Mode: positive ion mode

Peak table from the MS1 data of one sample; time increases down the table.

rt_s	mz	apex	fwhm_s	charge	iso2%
521	156.975	1.6e1	4	-	-
522	159.968	2.0e1	15	-	-
524	139.989	2.6e1	5	-	-
524	186.962	5.0e1	9	-	-
524	154.991	1.4e1	5	-	-
525	274.281	2.7e1	4	-	-
526	171.998	1.6e1	3	-	-
526	130.015	1.5e1	3	-	-
527	111.987	2.6e1	10	-	-
528	158.007	2.6e1	32	-	-
529	154.995	1.8e1	3	-	-
529	115.969	1.8e1	9	-	-
530	241.895	1.8e1	5	-	-
532	113.969	4.7e1	4	-	-
532	143.963	1.5e1	3	-	-
534	128.952	4.9e1	5	-	-
534	334.244	3.0e1	4	-	-
535	276.211	2.1e1	3	-	-
535	518.333	2.0e1	5	-	-
535	536.343	5.3e1	4	-	-
535	154.992	1.9e1	7	-	-
536	288.294	2.6e1	4	-	-
536	139.993	2.5e1	14	-	-
536	537.336	1.7e1	3	-	-
536	159.973	1.3e1	7	-	-
536	111.522	1.6e1	22	-	-
536	184.990	1.6e1	11	-	-
536	112.962	1.5e1	4	-	-
538	113.967	5.8e1	50	-	-
539	145.931	1.4e1	7	-	-
539	100.510	2.5e1	25	-	-
540	141.962	2.9e1	6	-	-
540	111.987	2.2e1	11	-	-
541	112.018	5.6e1	18	-	-
541	159.972	1.7e1	3	-	-
541	279.243	2.2e1	4	-	-
542	184.985	1.4e1	4	-	-
544	115.970	2.1e1	14	-	-
544	171.997	1.4e1	5	-	-
546	370.181	1.4e1	2	-	-
546	147.069	4.3e1	5	-	-
546	268.137	2.6e1	5	-	-
546	154.996	2.0e1	4	-	-
547	366.045	4.1e1	5	-	-
547	796.340	3.9e1	5	1	-
547	490.236	3.0e1	2	-	-
547	222.051	1.9e1	5	-	-
547	321.043	2.4e1	4	-	-
547	355.117	1.5e1	3	-	-
547	248.014	1.5e1	6	-	-
548	410.177	4.5e1	4	-	-
548	415.138	1.9e1	5	-	-
548	119.053	1.9e1	5	-	-
548	221.050	1.4e1	4	-	-
549	419.228	3.9e1	4	-	-
550	182.981	1.8e1	4	-	-
550	158.005	2.3e1	4	-	-
553	244.271	1.4e1	4	-	-
554	186.962	5.3e1	46	-	-
555	169.984	1.5e1	5	-	-
557	158.005	1.7e1	3	-	-
560	139.991	3.0e1	15	-	-
560	143.968	1.5e1	3	-	-
562	111.522	1.8e1	10	-	-
563	112.963	2.5e1	5	-	-
564	171.999	1.5e1	5	-	-
565	169.983	1.6e1	15	-	-
567	139.990	2.0e1	5	-	-
567	143.964	1.8e1	7	-	-
569	316.287	3.4e1	2	-	-
569	139.993	2.5e1	3	-	-
571	158.008	2.6e1	12	-	-
571	241.886	1.8e1	5	-	-
571	111.983	2.0e1	9	-	-
571	111.525	1.8e1	4	-	-
572	172.002	1.5e1	6	-	-
574	156.974	1.6e1	10	-	-
574	143.966	1.6e1	12	-	-
575	184.992	1.9e1	5	-	-
575	113.020	1.5e1	4	-	-
576	111.988	2.7e1	21	-	-
577	159.970	1.9e1	7	-	-
577	130.970	4.4e1	18	-	-
577	241.890	2.1e1	8	-	-
579	141.966	3.7e1	6	-	-
580	194.123	2.7e1	3	-	-
582	333.209	1.6e1	5	-	-
583	275.203	3.4e1	3	-	-
583	293.215	2.6e1	7	-	-
583	112.962	2.0e1	3	-	-
584	130.012	1.5e1	13	-	-
585	143.963	2.0e1	5	-	-
585	158.010	2.3e1	4	-	-
586	111.521	2.3e1	40	-	-
588	141.961	3.5e1	5	-	-
588	953.290	1.6e1	3	-	-
588	184.989	2.0e1	16	-	-
588	1179.903	1.4e1	9	-	-
589	186.961	4.5e1	33	-	-
589	1179.379	2.2e1	5	-	-
589	111.982	1.8e1	3	-	-
590	1179.133	1.5e1	5	2	-
591	943.922	1.6e1	3	-	-
591	1191.635	1.5e1	8	-	-
591	114.974	1.3e1	4	-	-
591	1191.392	1.5e1	6	-	-
594	111.987	1.5e1	4	-	-
594	139.996	1.9e1	2	-	-
595	158.003	2.0e1	6	-	-
595	186.966	4.7e1	5	-	-
597	130.972	3.9e1	10	-	-
597	113.967	5.8e1	57	-	-
598	158.009	1.8e1	9	-	-
598	387.198	1.6e1	4	-	-
599	112.965	1.6e1	7	-	-
601	113.018	1.4e1	3	-	-
602	158.006	1.8e1	5	-	-
603	143.963	1.8e1	8	-	-
603	113.016	1.4e1	6	-	-
603	169.983	1.9e1	12	-	-
603	184.996	1.4e1	5	-	-
604	156.971	1.5e1	4	-	-
605	416.222	3.3e1	5	-	-
605	141.961	3.3e1	7	-	-
605	130.971	3.9e1	34	-	-
605	502.286	2.2e1	3	-	-
605	319.307	1.5e1	2	-	-
605	437.198	1.4e1	4	-	-
606	111.989	2.2e1	3	-	-
608	184.987	2.1e1	6	-	-
610	111.986	1.8e1	6	-	-
610	159.970	1.5e1	4	-	-
611	337.239	5.1e1	12	-	-
612	143.966	1.9e1	7	-	-
612	191.184	2.4e1	12	-	-
613	1032.543	1.9e1	6	-	-
613	184.991	1.8e1	4	-	-
613	297.250	1.8e1	4	-	-
614	130.012	1.4e1	5	-	-
614	141.963	3.4e1	9	-	-
614	100.510	2.5e1	63	-	-
615	110.020	3.9e1	38	-	-
617	360.314	5.1e1	10	-	-
617	135.122	3.2e1	12	-	-
617	115.967	3.0e1	24	-	-
617	415.212	2.1e1	7	-	-
617	381.263	1.6e1	5	-	-
618	141.966	3.8e1	6	-	-
618	158.009	1.8e1	4	-	-
618	112.962	1.5e1	5	-	-
618	404.346	1.8e1	5	-	-
618	368.653	1.5e1	4	-	-
619	515.332	3.8e1	6	-	-
619	696.412	2.2e1	3	-	-
619	615.307	1.6e1	8	-	-
620	677.383	6.4e1	6	-	-
620	368.150	4.6e1	7	-	-
620	701.346	4.2e1	6	-	-
620	705.832	4.1e1	5	2	-
620	243.211	2.3e1	4	-	-
620	184.986	2.2e1	3	-	-
620	366.154	5.8e1	6	-	-
620	705.337	5.7e1	4	2	-
620	368.646	2.4e1	2	-	-
621	704.339	3.4e1	5	2	-
621	569.253	3.4e1	6	-	-
621	366.650	2.2e1	6	-	-
621	365.655	1.4e1	6	-	-
622	169.984	1.5e1	8	-	-
622	117.965	1.3e1	3	-	-
624	141.962	3.4e1	4	-	-
624	184.994	1.9e1	7	-	-
624	404.346	1.7e1	4	-	-
625	184.989	1.8e1	7	-	-
626	128.952	3.2e1	5	-	-
626	186.962	3.4e1	5	-	-
627	316.325	1.8e1	4	-	-
627	154.989	1.7e1	5	-	-
627	130.016	1.5e1	4	-	-
628	154.994	1.8e1	13	-	-
628	139.991	3.2e1	10	-	-
629	213.146	1.4e1	5	-	-
629	113.016	1.6e1	13	-	-
630	181.130	2.1e1	3	-	-
630	169.981	1.5e1	6	-	-
631	113.968	4.7e1	27	-	-
631	184.988	1.8e1	5	-	-
632	158.006	1.9e1	9	-	-
633	460.270	2.1e1	4	-	-
634	111.988	1.6e1	4	-	-
634	480.317	2.0e1	5	-	-
635	367.648	4.6e1	5	-	-
635	128.953	2.8e1	4	-	-
635	275.208	1.5e1	2	-	-
635	1070.981	1.4e1	3	-	-
636	1370.801	5.6e1	5	-	-
636	1375.734	4.8e1	5	1	55
636	707.340	4.8e1	5	-	-
636	1406.692	3.2e1	5	-	-
636	731.792	2.7e1	5	1	-
636	141.961	2.6e1	2	-	-
636	779.309	2.3e1	5	-	-
636	742.286	1.5e1	4	-	-
636	708.841	1.4e1	4	-	-
636	355.285	5.7e1	7	-	-
636	715.337	5.4e1	7	-	-
636	1353.752	5.0e1	6	1	-
636	569.246	4.7e1	6	-	-
636	1371.779	4.4e1	4	-	-
636	707.827	3.0e1	5	-	-
636	673.316	2.9e1	4	1	-
636	293.213	2.3e1	6	-	-
636	772.302	2.1e1	3	-	-
636	365.653	1.8e1	6	-	-
636	767.301	1.7e1	6	-	-
636	1046.507	1.7e1	4	-	-
636	1046.048	1.6e1	3	-	-
636	764.440	1.5e1	4	1	-
636	358.155	1.4e1	5	-	-
637	1407.670	4.1e1	3	-	-
637	1354.772	3.5e1	5	-	-
637	730.798	2.8e1	6	-	-
637	1381.729	2.4e1	5	2	-
637	668.347	2.4e1	5	-	-
637	568.235	2.3e1	5	-	-
637	293.225	2.2e1	3	-	-
637	229.149	2.0e1	4	-	-
637	365.648	1.7e1	6	-	-
637	479.299	1.4e1	4	-	-
637	1042.523	5.5e1	6	2	-
637	571.247	2.9e1	6	-	-
637	309.212	2.8e1	4	-	-
637	286.127	2.3e1	7	-	-
637	729.298	1.6e1	4	-	-
637	664.293	1.5e1	4	-	-
637	1381.198	1.5e1	5	-	-
637	795.201	1.4e1	7	-	-
638	366.153	4.8e1	5	2	-
638	595.293	4.3e1	7	1	-
638	285.124	2.1e1	5	-	-
638	1152.666	4.6e1	5	-	-
638	186.967	2.9e1	3	-	-
638	469.314	1.8e1	4	-	-
639	1048.534	1.8e1	7	-	-
641	186.965	4.5e1	10	-	-
641	115.969	2.2e1	7	-	-
641	450.237	1.7e1	4	-	-
642	110.021	3.7e1	10	-	-
642	128.955	2.9e1	8	-	-
642	432.216	2.1e1	4	-	-
642	275.202	2.7e1	6	-	-
642	993.609	1.7e1	5	-	-
644	286.622	3.0e1	5	-	-
644	540.322	2.9e1	4	-	-
644	618.240	1.6e1	5	-	-
644	452.244	5.2e1	7	1	-
644	277.617	1.5e1	4	-	-
645	412.215	3.3e1	5	-	-
645	287.629	2.1e1	8	-	-
645	546.291	1.7e1	5	-	-
645	617.243	2.9e1	4	-	-
645	286.126	1.5e1	6	-	-
646	1046.556	2.4e1	10	1	-
646	545.783	1.4e1	5	-	-
646	130.970	2.6e1	15	-	-
647	128.957	3.5e1	8	-	-
648	100.511	2.4e1	3	-	-
648	111.984	1.7e1	9	-	-
649	141.964	4.0e1	15	-	-
649	145.939	1.6e1	3	-	-
650	158.006	1.8e1	15	-	-
650	241.890	1.4e1	4	-	-
650	111.522	2.8e1	18	-	-
652	186.962	3.7e1	11	-	-
653	128.955	3.1e1	19	-	-
654	1047.574	1.5e1	5	-	-
654	130.009	1.4e1	4	-	-
657	141.969	4.4e1	5	-	-
657	520.279	2.0e1	4	-	-
657	112.518	1.4e1	7	-	-
658	113.967	4.6e1	31	-	-
658	143.963	2.0e1	6	-	-
658	140.997	1.5e1	13	-	-
659	348.143	3.5e1	4	1	-
659	331.142	3.2e1	5	-	-
659	351.151	2.9e1	7	-	-
659	595.296	4.6e1	6	-	-
659	553.435	1.9e1	3	-	-
660	330.134	2.9e1	6	-	-
660	649.217	1.6e1	4	-	-
660	333.141	2.3e1	3	-	-
660	1016.539	2.0e1	8	1	-
660	233.158	1.5e1	4	-	-
661	141.964	4.1e1	7	-	-
661	158.007	2.2e1	9	-	-
662	110.019	3.9e1	20	-	-
663	143.967	2.2e1	12	-	-
663	494.331	2.3e1	16	-	-
664	184.989	2.5e1	10	-	-
665	701.375	1.6e1	4	-	-
666	696.426	1.7e1	5	-	-
666	186.964	3.3e1	5	-	-
666	559.176	2.2e1	6	-	-
666	499.340	1.4e1	5	-	-
667	113.016	1.9e1	22	-	-
668	487.252	4.8e1	7	-	-
668	115.967	2.5e1	24	-	-
668	527.241	2.7e1	9	-	-
668	112.521	2.0e1	14	-	-
669	558.178	2.3e1	4	-	-
669	488.252	1.7e1	6	-	-
669	561.182	1.4e1	3	-	-
670	130.971	3.2e1	11	-	-
670	139.992	4.1e1	23	-	-
671	111.985	1.7e1	7	-	-
671	982.536	1.7e1	3	-	-
672	115.970	2.4e1	5	-	-
672	112.966	1.5e1	4	-	-
674	1353.407	1.8e1	6	-	-
674	1353.087	1.5e1	5	-	-
675	1018.813	1.4e1	5	-	-
676	619.263	2.7e1	6	1	-
676	140.998	1.8e1	13	-	-
676	1014.793	1.7e1	5	2	-
676	115.967	2.3e1	6	-	-
676	562.278	1.4e1	4	-	-
677	412.214	5.5e1	4	-	-
677	633.206	5.0e1	3	1	-
677	632.209	4.5e1	6	-	-
677	128.955	3.2e1	10	-	-
677	288.634	3.0e1	3	-	-
677	335.172	1.5e1	4	-	-
677	113.016	1.4e1	9	-	-
677	452.246	5.5e1	6	-	-
677	636.212	2.5e1	5	-	-
677	597.309	1.6e1	6	-	-
677	1014.556	1.5e1	5	-	-
677	145.956	1.3e1	6	-	-
678	561.284	5.4e1	3	-	-
678	636.225	2.5e1	5	-	-
678	601.267	2.3e1	7	-	-
679	596.316	3.9e1	6	-	-
679	333.245	1.3e1	3	-	-
679	130.969	3.1e1	9	-	-
679	143.965	1.9e1	5	-	-
680	335.262	3.6e1	3	-	-
680	184.990	2.8e1	11	-	-
681	532.353	6.4e1	6	1	-
681	262.231	2.0e1	3	-	-
681	560.387	3.6e1	8	-	-
681	139.991	3.1e1	2	-	-
681	511.281	1.9e1	4	-	-
681	243.222	1.6e1	4	-	-
682	141.966	4.4e1	6	-	-
682	538.318	3.3e1	6	-	-
682	406.185	1.7e1	4	-	-
682	186.964	3.4e1	4	-	-
682	702.400	1.6e1	4	-	-
682	625.818	1.4e1	4	-	-
683	263.240	3.9e1	6	-	-
683	696.423	5.8e1	7	-	-
683	263.245	3.9e1	3	-	-
683	571.258	2.9e1	4	-	-
683	732.309	2.6e1	4	-	-
684	355.289	6.0e1	5	-	-
684	128.957	3.6e1	9	-	-
684	368.158	3.1e1	6	-	-
684	499.330	1.6e1	4	-	-
684	482.330	5.5e1	6	-	-
684	524.290	2.1e1	4	-	-
684	241.888	1.7e1	5	-	-
685	245.230	1.4e1	4	-	-
686	558.180	4.5e1	7	-	-
686	130.967	1.7e1	3	-	-
687	241.198	3.1e1	4	-	-
687	533.220	2.1e1	5	2	-
687	259.214	6.3e1	5	-	-
687	560.181	3.5e1	5	-	-
687	443.196	1.8e1	8	-	-
688	471.157	4.5e1	4	-	-
688	1065.453	3.1e1	4	-	-
688	1066.469	1.9e1	5	-	-
688	300.980	1.8e1	3	-	-
688	267.610	1.5e1	5	-	-
688	266.615	1.4e1	4	-	-
688	565.187	1.3e1	7	-	-
688	561.191	6.3e1	6	-	-
688	1011.526	5.4e1	6	1	34
688	229.053	4.2e1	8	-	-
688	529.255	2.8e1	9	-	-
688	275.206	2.4e1	3	-	-
688	991.509	1.7e1	3	-	-
689	559.175	5.7e1	6	-	-
689	500.286	3.2e1	6	-	-
689	410.206	2.9e1	7	-	-
689	1036.479	2.5e1	4	1	-
689	413.221	2.2e1	3	-	-
689	1063.429	2.1e1	6	1	-
690	337.275	3.8e1	4	-	-
690	392.187	3.5e1	7	-	-
